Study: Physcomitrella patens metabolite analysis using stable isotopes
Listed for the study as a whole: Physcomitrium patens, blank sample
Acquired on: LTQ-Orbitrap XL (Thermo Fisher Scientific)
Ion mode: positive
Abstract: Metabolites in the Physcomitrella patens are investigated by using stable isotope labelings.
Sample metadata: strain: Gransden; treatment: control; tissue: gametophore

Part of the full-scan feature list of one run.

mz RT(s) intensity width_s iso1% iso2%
173.030 1586 2.8e4 294 - -
587.082 1588 3.7e4 15 29 -
478.228 1588 2.5e4 13 - -
197.117 1591 9.6e4 13 9 -
242.175 1591 2.9e4 13 - -
282.222 1591 1.7e4 620 - -
177.149 1593 6.7e4 10 - -
283.139 1593 1.7e4 10 - -
361.183 1593 1.7e4 10 - -
623.271 1599 1.1e5 16 37 6
251.164 1599 2.4e4 13 - -
167.107 1599 1.7e4 13 - -
855.119 1606 1.1e5 13 48 14
428.063 1606 4.7e4 10 54 -
232.980 1611 4.8e4 30 - -
135.102 1611 2.4e4 15 - -
207.162 1611 1.6e4 17 - -
238.201 1614 7.3e4 17 12 -
151.096 1614 3.9e4 17 - -
216.159 1614 3.6e4 12 - -
229.141 1614 2.1e4 17 - -
133.086 1614 1.7e4 15 - -
610.322 1614 1.6e4 12 27 -
1141.167 1616 2.4e4 10 55 -
539.249 1616 2.1e4 12 28 -
102.091 1619 1.6e5 48 - -
635.271 1619 7.5e4 63 34 7
521.238 1619 2.6e4 12 - -
681.276 1619 1.7e4 15 32 -
223.064 1621 5.7e4 159 - -
607.108 1623 1.6e5 20 29 6
589.098 1623 1.6e5 20 34 7
649.287 1628 4.1e4 10 32 -
366.191 1631 5.5e4 10 18 -
225.149 1631 2.3e4 13 - -
605.093 1634 5.8e4 18 30 -
102.091 1647 1.5e5 31 - -
423.223 1647 5.2e4 10 20 -
440.249 1647 2.8e4 10 - -
873.130 1647 2.3e4 23 43 16
367.160 1647 2.1e4 10 - -
508.239 1647 1.8e4 10 - -
158.003 1649 1.5e5 28 - -
530.260 1649 5.4e4 16 31 -
623.270 1649 4.8e4 13 31 -
640.296 1649 2.7e4 13 34 -
605.259 1649 1.7e4 16 30 -
453.248 1654 1.2e5 21 23 -
161.117 1654 6.3e4 13 6 -
621.087 1654 2.7e4 18 33 -
291.196 1654 2.1e4 13 - -
105.055 1657 1.3e5 10 3 -
855.119 1657 8.7e4 13 51 13
537.291 1657 2.8e4 10 24 -
694.364 1657 2.3e4 13 38 -
554.317 1657 2.0e4 10 - -
428.063 1659 1.8e4 15 54 -
694.307 1662 1.2e5 10 36 -
102.092 1662 1.0e5 23 - -
161.081 1662 3.5e4 13 - -
129.055 1662 2.2e4 13 - -
713.349 1667 3.4e4 13 30 -
274.165 1670 6.8e4 13 12 -
278.160 1670 1.9e4 13 - -
158.961 1672 1.4e5 49 2 -
112.018 1672 1.6e4 16 - -
158.003 1677 1.3e5 18 - -
649.287 1677 5.3e4 10 34 -
113.964 1677 2.2e4 301 - -
311.233 1677 2.1e4 10 - -
516.280 1680 3.0e4 13 - -
154.990 1680 1.7e4 279 - -
286.274 1688 2.8e4 8 - -
289.071 1693 1.5e5 12 14 -
499.254 1693 2.4e4 25 34 -
552.301 1695 2.7e4 16 27 -
453.248 1695 2.6e4 10 - -
456.244 1700 1.5e5 11 19 -
335.134 1700 1.4e5 11 13 -
673.255 1700 1.1e5 11 28 -
478.113 1700 1.1e5 14 14 -
406.056 1700 1.0e5 14 13 -
353.144 1700 1.0e5 11 11 -
299.113 1700 9.9e4 11 15 -
463.158 1700 7.8e4 11 16 -
293.087 1700 7.7e4 11 13 -
407.191 1700 6.8e4 11 18 -
456.207 1700 5.9e4 14 15 -
275.076 1700 5.5e4 11 - -
143.034 1700 5.2e4 11 - -
195.102 1700 5.2e4 11 - -
537.291 1700 5.1e4 11 24 -
902.307 1700 5.0e4 11 41 -
105.018 1700 4.6e4 11 - -
232.078 1700 4.3e4 11 25 -
444.175 1700 4.2e4 11 43 -
421.079 1700 3.9e4 14 17 -
664.258 1700 3.8e4 6 63 -
229.034 1700 3.0e4 11 - -
484.239 1700 2.9e4 11 - -
145.050 1700 2.8e4 11 - -
497.114 1700 2.3e4 9 - -
195.545 1700 2.2e4 11 - -
617.192 1700 2.1e4 9 - -
554.317 1700 1.9e4 11 27 -
509.271 1700 1.8e4 11 - -
873.354 1700 1.8e4 11 - -
495.255 1700 1.6e4 11 - -
442.240 1702 7.0e4 11 24 -
442.213 1702 6.8e4 11 22 -
405.048 1702 4.2e4 14 - -
311.097 1702 4.0e4 11 - -
290.087 1702 3.2e4 11 - -
830.250 1702 3.2e4 11 38 -
213.039 1702 3.1e4 11 - -
319.102 1702 3.1e4 11 - -
219.050 1702 2.9e4 11 - -
442.260 1702 2.7e4 11 - -
281.102 1702 2.6e4 11 - -
442.252 1702 2.4e4 14 - -
495.165 1702 2.4e4 14 - -
758.193 1702 2.1e4 9 - -
203.057 1702 2.0e4 14 - -
655.244 1702 2.0e4 9 - -
178.152 1702 2.0e4 11 - -
442.201 1702 1.9e4 14 - -
211.043 1702 1.7e4 14 - -
463.149 1702 1.7e4 16 - -
102.091 1704 1.5e5 34 - -
806.251 1704 7.2e4 27 34 9
442.208 1704 2.7e4 14 - -
442.274 1704 1.7e4 16 - -
394.207 1707 3.2e4 12 - -
843.365 1707 2.7e4 12 40 -
587.082 1709 6.7e4 13 34 -
694.307 1714 7.0e4 13 41 -
158.961 1717 1.4e5 29 3 -
571.087 1717 5.0e4 16 36 -
358.234 1717 2.0e4 13 - -
213.112 1717 1.8e4 13 - -
102.091 1720 1.5e5 13 - -
866.423 1722 4.8e4 11 - -
444.233 1722 2.7e4 13 - -
426.205 1722 2.1e4 13 - -
113.964 1725 2.2e4 335 - -
587.082 1730 8.4e4 16 32 -
110.020 1733 9.7e4 109 - -
857.135 1733 2.0e4 16 47 -
637.287 1733 1.8e4 10 38 -
634.195 1735 2.0e4 13 31 -
694.307 1738 4.1e4 10 39 -
556.275 1743 9.5e4 10 29 -
271.242 1743 3.3e4 13 - -
158.003 1745 1.2e5 66 - -
591.113 1745 6.6e4 13 29 6
573.103 1745 4.2e4 28 32 -
181.122 1748 8.9e4 10 9 -
619.276 1753 4.0e4 41 36 7
626.317 1753 2.7e4 15 31 -
591.280 1753 2.0e4 13 43 -
325.216 1753 1.7e4 15 - -
230.175 1756 5.5e4 10 10 -
290.196 1756 1.9e4 33 - -
227.128 1758 3.0e4 26 12 -
171.149 1761 1.2e5 38 - -
110.020 1761 8.4e4 33 - -
171.149 1771 1.1e5 36 - -
158.961 1776 1.3e5 51 - -
112.018 1776 2.2e4 18 - -
325.249 1779 1.6e5 13 17 -
207.102 1779 1.4e5 8 11 -
370.306 1779 5.0e4 13 - -
320.170 1779 2.3e4 13 - -
356.291 1779 1.8e4 13 - -
189.091 1782 4.8e4 13 10 -
320.058 1782 3.9e4 10 - -
225.112 1782 2.4e4 10 - -
141.959 1789 2.3e4 498 - -
396.223 1792 9.8e4 13 19 -
361.186 1792 1.9e4 13 - -
633.415 1794 2.3e4 13 46 -
110.020 1797 8.6e4 40 - -
456.244 1797 6.7e4 12 14 -
539.249 1799 5.8e4 10 29 -
575.118 1799 5.5e4 18 34 -
521.238 1799 3.8e4 10 21 -
556.275 1799 2.7e4 10 32 -
572.343 1802 1.0e5 12 27 -
207.102 1802 8.8e4 7 20 -
249.061 1802 1.9e4 12 - -
112.018 1802 1.8e4 17 - -
189.091 1804 1.3e5 12 11 -
225.112 1804 1.0e5 12 11 -
161.096 1804 6.6e4 12 - -
1141.167 1804 6.4e4 10 58 24
305.071 1804 3.1e4 12 - -
306.079 1804 1.9e4 12 - -
573.102 1807 1.1e5 20 28 -
265.052 1807 1.8e4 12 - -
201.149 1809 1.2e5 12 11 -
